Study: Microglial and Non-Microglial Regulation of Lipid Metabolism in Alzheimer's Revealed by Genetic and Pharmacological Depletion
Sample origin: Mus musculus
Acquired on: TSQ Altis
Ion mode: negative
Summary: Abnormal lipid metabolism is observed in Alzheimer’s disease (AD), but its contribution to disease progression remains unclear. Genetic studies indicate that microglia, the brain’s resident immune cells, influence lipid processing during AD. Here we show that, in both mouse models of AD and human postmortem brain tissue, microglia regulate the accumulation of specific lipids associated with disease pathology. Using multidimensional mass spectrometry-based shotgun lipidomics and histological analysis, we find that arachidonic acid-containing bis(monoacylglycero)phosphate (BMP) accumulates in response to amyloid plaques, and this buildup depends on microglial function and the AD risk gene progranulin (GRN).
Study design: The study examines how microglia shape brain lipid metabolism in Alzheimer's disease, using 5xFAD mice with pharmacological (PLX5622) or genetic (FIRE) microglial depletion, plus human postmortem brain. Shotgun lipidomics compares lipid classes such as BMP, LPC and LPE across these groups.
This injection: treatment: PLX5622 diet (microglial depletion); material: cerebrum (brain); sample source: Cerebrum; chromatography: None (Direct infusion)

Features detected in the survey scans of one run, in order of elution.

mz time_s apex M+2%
913.4 43 4.2e4 -
710.1 43 4.0e4 -
999.4 43 2.7e4 -
902.9 43 2.5e4 -
974.8 43 2.4e4 -
823.3 43 2.2e4 -
649.4 43 2.1e4 -
682.6 43 1.7e4 -
726.6 44 1.7e5 -
833.6 44 1.5e5 -
725.3 44 4.4e4 -
876.7 44 4.3e4 -
691.4 44 4.3e4 -
741.6 44 4.1e4 -
880.6 44 4.0e4 -
730.1 44 3.7e4 -
948.1 44 2.3e4 -
670.7 44 2.2e4 -
905.5 45 4.6e4 -
934.6 45 4.1e4 -
710.6 45 4.1e4 -
977.4 45 3.5e4 -
951.8 45 3.3e4 -
507.4 45 3.0e4 -
998.7 45 2.4e4 -
608.1 45 1.8e4 -
686.5 46 9.9e5 -
790.6 46 8.0e5 18
685.5 46 1.1e5 -
826.6 46 7.2e4 -
737.5 46 4.8e4 -
901.5 46 4.1e4 -
797.3 46 3.9e4 -
504.3 46 3.8e4 -
911.2 46 3.8e4 -
704.5 46 3.6e4 -
760.0 46 3.5e4 -
541.3 46 3.3e4 -
816.0 46 3.3e4 -
916.4 46 3.2e4 -
970.8 46 2.8e4 -
934.3 46 2.2e4 -
772.6 47 1.1e5 -
807.2 47 4.3e4 -
928.8 47 3.4e4 -
917.0 47 3.0e4 -
990.1 47 2.2e4 -
944.5 47 2.2e4 -
612.6 47 1.6e4 -
920.5 48 4.4e4 -
908.6 48 3.3e4 -
872.2 48 2.7e4 -
610.3 48 2.5e4 -
871.0 48 2.2e4 -
557.6 48 2.2e4 -
656.7 48 2.0e4 -
996.1 48 2.0e4 -
884.9 49 5.1e4 -
787.1 49 4.6e4 -
873.2 49 3.3e4 -
950.3 49 2.7e4 -
804.0 49 2.7e4 -
901.9 49 2.4e4 -
926.4 50 4.9e4 -
757.3 50 4.6e4 -
797.7 50 4.4e4 -
992.4 50 4.2e4 -
966.6 50 3.9e4 -
719.9 50 3.7e4 -
683.8 50 3.6e4 -
698.6 50 3.5e4 -
566.1 50 3.4e4 -
621.3 50 3.3e4 -
846.2 50 3.3e4 -
973.1 50 3.1e4 -
606.6 50 2.4e4 -
574.4 50 2.4e4 -
936.0 50 2.3e4 -
532.4 50 2.1e4 -
661.8 50 2.0e4 -
686.5 51 6.4e5 -
898.2 51 4.2e4 -
945.9 51 4.1e4 -
690.5 51 4.1e4 -
709.4 51 3.1e4 -
585.5 51 3.0e4 -
602.2 51 2.9e4 -
670.7 51 1.7e4 -
827.4 52 4.5e4 -
785.2 52 4.1e4 -
735.4 52 3.8e4 -
714.3 52 3.2e4 -
938.6 52 3.1e4 -
753.3 52 3.1e4 -
682.4 52 2.8e4 -
880.2 52 2.6e4 -
542.3 52 2.6e4 -
665.6 52 2.5e4 -
971.9 52 1.6e4 -
546.4 53 4.4e4 -
